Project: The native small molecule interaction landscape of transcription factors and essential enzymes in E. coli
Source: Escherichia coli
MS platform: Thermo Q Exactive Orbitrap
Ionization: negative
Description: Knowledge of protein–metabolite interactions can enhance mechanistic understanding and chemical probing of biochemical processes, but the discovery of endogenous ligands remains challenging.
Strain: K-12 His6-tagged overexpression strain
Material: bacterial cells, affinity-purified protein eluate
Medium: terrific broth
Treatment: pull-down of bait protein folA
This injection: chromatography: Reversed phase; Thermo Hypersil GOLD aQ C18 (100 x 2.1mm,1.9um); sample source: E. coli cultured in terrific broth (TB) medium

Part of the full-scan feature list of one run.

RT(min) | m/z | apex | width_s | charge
0.93 | 414.757 | 2.0e5 | 5 | -
0.95 | 148.951 | 1.6e7 | 5 | 1
0.95 | 142.050 | 1.0e7 | 6 | 1
0.95 | 145.049 | 3.5e6 | 6 | 1
0.95 | 144.964 | 3.1e6 | 6 | -
0.95 | 197.807 | 2.3e6 | 5 | -
0.95 | 200.092 | 2.0e6 | 5 | -
0.95 | 195.810 | 1.7e6 | 5 | -
0.95 | 132.867 | 1.3e6 | 6 | -
0.95 | 199.804 | 1.1e6 | 5 | -
0.95 | 214.108 | 9.9e5 | 6 | -
0.95 | 134.864 | 9.2e5 | 6 | -
0.95 | 126.904 | 9.1e5 | 8 | -
0.95 | 163.060 | 8.6e5 | 6 | -
0.95 | 316.806 | 8.5e5 | 5 | -
0.95 | 156.029 | 8.1e5 | 6 | -
0.95 | 207.087 | 6.5e5 | 7 | -
0.95 | 314.809 | 6.3e5 | 5 | -
0.95 | 129.018 | 6.1e5 | 6 | -
0.95 | 170.081 | 6.0e5 | 9 | -
0.95 | 374.765 | 5.7e5 | 5 | -
0.95 | 131.034 | 4.6e5 | 7 | -
0.95 | 257.875 | 4.4e5 | 4 | -
0.95 | 255.878 | 4.3e5 | 4 | -
0.95 | 296.843 | 4.2e5 | 6 | -
0.95 | 298.840 | 4.0e5 | 6 | -
0.95 | 136.862 | 4.0e5 | 5 | -
0.95 | 168.066 | 3.9e5 | 6 | -
0.95 | 318.803 | 3.8e5 | 5 | -
0.95 | 133.049 | 3.8e5 | 8 | -
0.95 | 175.060 | 3.7e5 | 6 | -
0.95 | 205.071 | 3.5e5 | 6 | -
0.95 | 173.045 | 3.4e5 | 7 | -
0.95 | 199.004 | 3.3e5 | 6 | -
0.95 | 356.799 | 3.2e5 | 5 | -
0.95 | 173.081 | 3.0e5 | 9 | -
0.95 | 165.018 | 3.0e5 | 7 | -
0.95 | 354.802 | 2.7e5 | 5 | -
0.95 | 480.729 | 2.7e5 | 5 | -
0.95 | 235.082 | 2.6e5 | 7 | -
0.95 | 251.113 | 2.6e5 | 7 | -
0.95 | 189.076 | 2.4e5 | 6 | -
0.95 | 126.091 | 2.3e5 | 8 | -
0.95 | 187.060 | 2.3e5 | 6 | -
0.95 | 167.037 | 2.1e5 | 5 | -
0.95 | 124.075 | 2.0e5 | 5 | -
0.97 | 233.103 | 3.0e6 | 7 | 1
0.97 | 131.070 | 1.9e6 | 8 | 1
0.97 | 263.891 | 8.7e5 | 5 | -
0.97 | 187.097 | 6.1e5 | 8 | -
0.97 | 208.921 | 6.1e5 | 6 | -
0.97 | 171.065 | 5.7e5 | 6 | -
0.97 | 303.884 | 5.6e5 | 5 | -
0.97 | 110.035 | 5.2e5 | 8 | -
0.97 | 328.890 | 5.0e5 | 5 | -
0.97 | 265.888 | 5.0e5 | 5 | -
0.97 | 117.054 | 4.5e5 | 8 | -
0.97 | 184.097 | 4.3e5 | 12 | -
0.97 | 207.929 | 4.2e5 | 6 | -
0.97 | 321.850 | 4.0e5 | 5 | -
0.97 | 369.856 | 3.7e5 | 7 | -
0.97 | 159.065 | 3.6e5 | 9 | -
0.97 | 266.880 | 3.3e5 | 4 | -
0.97 | 323.847 | 3.3e5 | 5 | -
0.97 | 305.881 | 3.3e5 | 7 | -
0.97 | 142.948 | 2.9e5 | 6 | -
0.97 | 152.034 | 2.9e5 | 7 | -
0.97 | 244.897 | 2.9e5 | 4 | -
0.97 | 306.854 | 2.7e5 | 5 | -
0.97 | 344.849 | 2.7e5 | 7 | -
0.97 | 241.909 | 2.6e5 | 4 | -
0.97 | 164.955 | 2.6e5 | 27 | -
0.97 | 140.932 | 2.6e5 | 7 | -
0.97 | 324.838 | 2.5e5 | 5 | -
0.97 | 361.843 | 2.4e5 | 5 | -
0.97 | 364.812 | 2.3e5 | 4 | -
0.97 | 371.853 | 2.2e5 | 7 | -
0.97 | 125.899 | 2.0e5 | 5 | -
0.99 | 270.932 | 1.5e6 | 5 | -
0.99 | 245.925 | 1.2e6 | 6 | -
0.99 | 205.932 | 1.2e6 | 6 | -
0.99 | 310.924 | 9.0e5 | 6 | -
0.99 | 311.897 | 8.6e5 | 7 | -
0.99 | 273.920 | 7.0e5 | 5 | -
0.99 | 253.072 | 6.7e5 | 8 | -
0.99 | 286.890 | 6.3e5 | 7 | -
0.99 | 335.931 | 6.2e5 | 6 | -
0.99 | 123.901 | 5.2e5 | 11 | -
0.99 | 375.923 | 4.9e5 | 5 | -
0.99 | 313.913 | 4.7e5 | 4 | -
0.99 | 151.039 | 4.2e5 | 8 | -
0.99 | 118.950 | 4.2e5 | 12 | -
0.99 | 272.929 | 4.0e5 | 5 | -
0.99 | 314.886 | 3.9e5 | 6 | -
0.99 | 248.913 | 3.9e5 | 9 | -
0.99 | 183.950 | 3.8e5 | 7 | -
0.99 | 247.922 | 3.7e5 | 6 | -
0.99 | 379.884 | 3.3e5 | 5 | -
0.99 | 246.897 | 3.1e5 | 26 | -
0.99 | 116.971 | 2.9e5 | 5 | -
